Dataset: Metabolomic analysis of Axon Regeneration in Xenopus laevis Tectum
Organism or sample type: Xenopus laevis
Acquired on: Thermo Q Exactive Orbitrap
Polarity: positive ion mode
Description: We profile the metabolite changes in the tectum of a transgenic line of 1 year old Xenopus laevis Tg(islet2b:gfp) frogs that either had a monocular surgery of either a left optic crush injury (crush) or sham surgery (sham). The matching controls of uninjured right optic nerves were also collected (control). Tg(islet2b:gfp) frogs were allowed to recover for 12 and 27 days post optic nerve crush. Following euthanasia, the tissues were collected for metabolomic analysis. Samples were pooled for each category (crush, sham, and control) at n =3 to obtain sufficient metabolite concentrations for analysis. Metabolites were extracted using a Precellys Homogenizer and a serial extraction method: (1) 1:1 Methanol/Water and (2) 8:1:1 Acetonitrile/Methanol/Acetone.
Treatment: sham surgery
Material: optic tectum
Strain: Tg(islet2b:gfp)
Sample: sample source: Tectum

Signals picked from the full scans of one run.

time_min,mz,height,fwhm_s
0.12,104.107,3.7e7,5
0.12,113.107,6.9e6,5
0.12,97.076,1.1e6,4
0.18,104.107,1.5e7,5
0.18,113.108,1.4e7,5
0.18,284.331,9.5e6,4
0.18,111.092,3.2e6,4
0.18,279.093,3.0e6,4
0.18,298.310,2.0e6,4
0.18,167.154,1.8e6,4
0.18,146.117,1.8e6,4
0.18,352.182,1.7e6,4
0.18,332.330,1.6e6,4
0.18,125.107,1.4e6,4
0.18,282.315,1.3e6,4
0.18,132.102,1.3e6,4
0.18,273.167,1.1e6,4
0.18,114.111,1.0e6,4
0.18,324.150,1.0e6,4
0.18,304.299,1.0e6,4
0.18,300.325,9.7e5,4
0.18,217.104,8.0e5,4
0.18,256.299,7.9e5,4
0.24,113.107,2.2e6,6
0.32,74.097,1.3e7,3
0.32,113.107,1.2e7,3
0.32,97.076,1.7e6,4
0.34,104.107,2.4e7,3
0.34,284.330,9.7e6,4
0.34,111.092,3.3e6,5
0.34,279.093,2.8e6,4
0.34,105.042,2.1e6,4
0.34,298.310,2.0e6,4
0.34,332.330,1.8e6,4
0.34,352.181,1.8e6,4
0.34,167.154,1.7e6,5
0.34,83.061,1.5e6,3
0.34,146.117,1.3e6,4
0.34,324.150,1.2e6,4
0.34,282.315,1.2e6,4
0.34,79.990,1.2e6,4
0.34,300.325,1.0e6,4
0.34,304.299,1.0e6,4
0.34,132.102,9.4e5,4
0.34,125.107,9.3e5,4
0.34,273.166,8.9e5,4
0.36,113.107,8.2e6,5
0.45,104.107,9.1e6,7
0.45,74.097,3.0e6,6
0.45,102.092,1.1e6,7
0.46,104.107,6.1e6,5
0.46,74.097,2.3e6,7
0.46,86.097,1.0e6,7
0.48,104.107,2.8e6,6
0.50,113.107,7.6e6,4
0.50,279.093,1.7e6,4
0.50,167.154,1.4e6,10
0.50,285.334,1.4e6,4
0.50,298.310,1.3e6,4
0.50,332.330,1.2e6,4
0.50,146.117,1.0e6,4
0.57,167.154,7.9e5,4
0.59,104.107,7.4e6,4
0.59,74.097,2.5e6,9
0.59,102.092,8.5e5,4
0.66,113.107,2.1e6,4
0.76,104.107,3.5e6,14
0.76,113.107,2.5e6,4
0.85,104.107,5.5e6,6
0.85,86.097,1.1e6,4
0.90,205.079,7.5e6,4
0.90,113.107,7.0e6,4
0.90,284.331,4.8e6,4
0.90,167.154,1.9e6,4
0.90,298.310,1.4e6,4
0.90,146.117,1.4e6,4
0.90,198.097,9.8e5,4
0.90,453.166,9.2e5,4
0.90,279.093,8.8e5,4
0.90,332.330,8.6e5,4
0.90,111.092,8.5e5,4
0.90,393.285,8.5e5,4
0.90,132.102,8.1e5,4
0.90,398.241,7.7e5,4
1.09,104.107,1.1e7,6
1.09,105.042,1.8e6,7
1.09,74.097,1.2e6,4
1.09,102.092,1.1e6,4
1.11,104.107,2.7e6,7
1.14,104.107,8.1e7,6
1.14,113.107,1.9e7,4
1.14,205.079,8.9e6,4
1.14,284.331,8.0e6,4
1.14,88.113,5.4e6,4
1.14,133.076,3.2e6,4
1.14,111.092,3.1e6,4
1.14,167.154,2.3e6,4
1.14,298.310,2.0e6,4
1.14,97.076,1.9e6,4
1.14,146.117,1.8e6,4
1.14,279.093,1.3e6,4
1.14,198.097,1.3e6,6
1.14,83.061,1.3e6,4
1.14,132.102,1.1e6,4
1.14,180.059,1.0e6,4
1.14,300.325,9.7e5,4
1.14,393.285,9.5e5,4
1.14,282.315,9.3e5,4
1.14,304.299,9.1e5,4
1.14,95.061,9.0e5,4
1.14,87.100,8.1e5,4
1.18,104.107,3.2e6,6
1.32,104.107,1.8e6,5
1.35,104.107,3.0e6,5
1.41,113.107,4.9e6,6
1.41,332.330,3.8e6,9
1.41,74.097,2.5e6,5
1.41,102.092,2.0e6,5
1.41,88.112,1.2e6,5
1.44,104.107,8.7e6,4
1.49,113.107,4.0e6,3
1.49,284.330,3.3e6,9
1.49,105.042,2.6e6,4
1.49,79.990,1.2e6,4
1.49,83.061,1.1e6,4
1.49,360.361,9.2e5,14
1.58,104.107,3.1e6,4
1.63,104.107,3.5e7,4
1.63,113.107,1.2e7,8
1.63,284.330,1.0e7,4
1.63,332.330,8.1e6,4
1.63,74.097,6.9e6,4
1.63,86.097,6.4e6,4
1.63,105.042,4.2e6,4
1.63,83.061,3.6e6,4
1.63,88.112,2.2e6,4
1.63,111.092,2.1e6,4
1.63,79.990,2.0e6,4
1.63,298.310,1.9e6,4
1.63,360.361,1.9e6,4
1.63,304.299,1.8e6,4
1.63,167.154,1.8e6,4
1.63,205.079,1.7e6,4
1.63,279.093,1.4e6,4
1.63,256.299,1.3e6,4
1.63,146.117,1.2e6,4
1.63,97.076,1.2e6,4
1.63,261.130,1.1e6,4
1.63,217.104,1.0e6,4
1.63,282.315,9.7e5,4
1.63,300.325,9.3e5,4
1.63,300.201,9.1e5,4
1.63,305.156,8.9e5,4
1.63,256.175,8.8e5,4
1.63,388.253,7.7e5,7
1.72,104.107,2.0e7,6
1.72,113.107,8.5e6,6
1.72,105.042,1.5e6,4
1.72,146.117,8.8e5,6
1.72,79.990,8.4e5,3
1.77,104.107,2.4e7,4
1.77,284.330,6.1e6,7
1.77,74.097,5.5e6,4
1.77,83.061,2.5e6,4
1.77,88.112,1.6e6,6
1.77,79.990,1.6e6,4
1.77,298.310,1.1e6,7
1.77,97.076,8.1e5,7
1.86,74.097,2.9e6,5
1.86,316.211,1.7e6,10
1.93,104.107,3.4e7,4
1.93,113.107,1.5e7,4
1.93,316.211,5.7e6,3
1.93,332.330,5.0e6,4
1.93,105.042,4.1e6,4
1.93,102.092,4.0e6,4
1.93,83.061,3.2e6,4
1.93,111.092,3.0e6,4
1.93,88.112,2.2e6,4
1.93,243.149,2.1e6,4
1.93,79.990,2.1e6,4
1.93,279.093,1.8e6,4
1.93,285.334,1.7e6,4
1.93,298.310,1.7e6,4
1.93,209.164,1.5e6,4
1.93,97.076,1.4e6,4
1.93,360.361,1.3e6,4
1.93,304.299,1.3e6,4
1.93,337.145,1.2e6,4
1.93,146.117,1.2e6,4
1.93,130.159,1.1e6,4
1.93,272.185,1.1e6,4
1.93,205.079,1.1e6,4
1.93,125.107,9.4e5,4
1.93,353.144,9.3e5,4
1.93,282.315,9.2e5,4
1.93,300.325,9.1e5,4
1.93,256.299,8.7e5,4
1.93,168.113,8.0e5,4
1.93,228.232,7.8e5,4
1.95,113.107,1.9e6,5
2.00,74.097,6.7e6,4
2.00,102.092,2.7e6,4
2.00,105.042,2.1e6,4
2.00,88.112,1.5e6,4
2.00,83.061,1.4e6,4
2.00,105.111,1.3e6,4
2.00,97.076,1.2e6,4
2.00,114.111,1.1e6,4
2.00,205.079,8.8e5,4
2.07,136.061,2.2e6,4
2.07,102.092,1.7e6,3
2.12,104.107,2.9e7,5
2.12,284.330,1.6e7,4
2.12,74.097,8.0e6,5
2.12,316.211,6.9e6,4
2.12,332.330,6.8e6,4
2.12,200.166,6.3e6,5
2.12,86.097,4.9e6,5
2.12,111.092,4.6e6,5
2.12,214.181,3.7e6,5
2.12,279.093,3.4e6,4
2.12,298.310,3.2e6,4
2.12,167.154,3.1e6,5
2.12,209.164,3.0e6,4
2.12,102.092,3.0e6,5
2.12,146.117,2.9e6,4
2.12,243.149,2.8e6,4
2.12,195.149,2.6e6,5
2.12,105.043,2.5e6,7
2.12,348.210,2.3e6,4
2.12,337.145,2.1e6,4
2.12,304.299,2.0e6,4
2.12,114.111,2.0e6,4
2.12,125.107,2.0e6,5
2.12,168.113,1.9e6,4
2.12,132.102,1.9e6,4
2.12,282.315,1.7e6,4
2.12,300.325,1.6e6,4
2.12,88.112,1.6e6,7
2.12,273.167,1.6e6,4
2.12,130.159,1.6e6,4
2.12,144.982,1.6e6,4
2.12,229.133,1.6e6,4
2.12,256.299,1.6e6,4
2.12,217.104,1.5e6,4
2.12,360.361,1.5e6,5
2.12,205.079,1.5e6,4
2.12,97.076,1.5e6,7
2.12,272.185,1.3e6,4
2.12,263.088,1.3e6,5
2.12,139.123,1.2e6,5
2.12,186.148,1.2e6,4
2.12,118.086,1.1e6,4
2.12,170.155,1.1e6,5
2.12,141.102,1.1e6,4
2.12,261.130,1.0e6,4
2.12,324.150,9.2e5,4
2.12,141.138,9.0e5,5
2.12,305.156,8.6e5,4
2.12,182.128,7.7e5,4
2.14,83.061,1.8e6,7
2.14,353.144,1.3e6,7
2.14,79.990,1.0e6,7
2.16,113.107,1.3e7,8
2.24,113.107,3.0e6,8
2.30,104.107,4.7e7,7
2.30,74.097,1.0e7,5
2.30,88.112,3.1e6,3
2.30,97.076,1.8e6,5
2.31,113.107,3.5e7,4
2.31,284.330,1.4e7,4
2.31,298.310,2.9e6,4
2.31,214.181,2.8e6,4
2.31,146.117,2.5e6,4
2.31,105.042,1.7e6,4
2.31,132.102,1.7e6,4
2.31,304.299,1.7e6,4
2.31,83.061,1.6e6,4
2.31,282.315,1.6e6,4
2.31,300.325,1.5e6,4
2.31,256.299,1.3e6,4
2.31,205.079,8.6e5,4
2.31,102.128,8.1e5,4
2.33,104.107,2.0e7,3
2.33,136.062,1.2e7,4
2.33,337.240,1.1e7,4
2.33,200.165,8.2e6,4
2.33,167.154,7.5e6,4
2.33,248.221,7.1e6,4
2.33,332.330,5.9e6,4
2.33,111.092,5.2e6,5
2.33,279.093,4.3e6,3
2.33,316.211,3.8e6,4
2.33,195.149,3.1e6,4
2.33,114.111,2.4e6,4
2.33,125.107,2.4e6,5
2.33,337.145,2.4e6,4
2.33,168.113,2.1e6,4
2.33,209.164,2.1e6,4
2.33,118.086,1.8e6,3
2.33,348.209,1.8e6,4
2.33,217.104,1.8e6,3
2.33,243.149,1.7e6,4
2.33,126.128,1.7e6,4
2.33,353.144,1.7e6,4
2.33,144.982,1.7e6,3
2.33,360.361,1.6e6,4
2.33,273.166,1.6e6,3
2.33,139.123,1.4e6,4
2.33,178.133,1.4e6,4
2.33,263.088,1.3e6,4
2.33,141.138,1.2e6,3
2.33,141.102,1.2e6,4
2.33,130.159,1.2e6,4
2.33,181.133,1.2e6,3
2.33,153.138,1.1e6,4
2.33,229.133,1.1e6,4
2.33,227.121,1.0e6,4
2.33,324.150,9.9e5,5
2.33,391.192,9.8e5,4
2.33,146.980,9.7e5,3
2.33,576.409,9.2e5,4
2.33,300.201,9.2e5,4
2.33,272.185,9.2e5,4
2.33,182.128,8.7e5,4
2.33,352.181,8.5e5,5
2.33,202.180,8.4e5,4
2.33,620.435,8.2e5,5
2.33,261.130,8.0e5,3
2.33,186.150,7.8e5,4
2.33,170.155,7.8e5,4
2.33,215.125,7.7e5,3
2.38,104.107,1.5e7,5
2.42,113.107,6.0e6,4
2.51,104.107,2.6e7,4
2.51,113.107,2.1e7,5
2.51,284.330,1.2e7,4
2.51,337.240,6.8e6,6
2.51,86.097,4.6e6,4
2.51,332.330,4.1e6,5
2.51,136.062,3.8e6,5
2.51,248.221,3.8e6,5
2.51,200.165,3.2e6,5
2.51,111.092,3.1e6,5
2.51,167.154,3.0e6,5
2.51,102.092,2.8e6,4
2.51,279.093,2.7e6,6
2.51,298.310,2.5e6,5
2.51,146.117,2.3e6,4
2.51,126.128,2.1e6,5
2.51,105.042,1.8e6,4
2.51,83.061,1.6e6,4
2.51,88.112,1.6e6,4
2.51,337.145,1.5e6,6
2.51,304.299,1.5e6,5
2.51,114.111,1.5e6,5
2.51,168.113,1.4e6,5
2.51,300.325,1.4e6,4
2.51,282.315,1.4e6,4
2.51,105.111,1.4e6,4
2.51,132.102,1.3e6,5
2.51,97.076,1.3e6,4
2.51,195.149,1.2e6,5
2.51,316.211,1.2e6,5
2.51,125.107,1.2e6,6
2.51,144.982,1.1e6,4
2.51,360.361,1.1e6,5
2.51,214.181,1.0e6,5
2.51,256.299,1.0e6,5
2.51,353.144,1.0e6,5
2.51,263.088,9.2e5,5
2.51,219.149,8.9e5,5
2.51,217.104,8.8e5,5
2.51,181.133,8.7e5,5
2.51,273.166,8.6e5,5
2.51,141.102,8.2e5,5
2.51,102.128,7.9e5,4
2.51,178.133,7.8e5,5
2.51,118.086,7.7e5,6
2.54,137.046,5.0e6,5
2.54,175.001,1.0e6,4
2.54,182.103,8.7e5,5
2.54,159.027,8.2e5,4
2.66,86.097,2.0e6,4
2.66,102.092,1.1e6,4
2.70,104.107,2.8e7,7
2.70,113.107,9.1e6,6
2.70,111.092,1.9e6,7
2.70,105.111,1.5e6,4
2.70,83.061,1.2e6,5
2.70,97.076,8.9e5,6
2.71,102.128,3.5e6,3
2.71,137.045,1.7e6,3
2.71,167.154,1.5e6,14
2.73,74.097,2.2e6,5
2.78,104.107,1.2e7,5
2.78,86.097,2.0e6,4
2.78,105.042,1.3e6,4
2.78,83.061,1.0e6,5
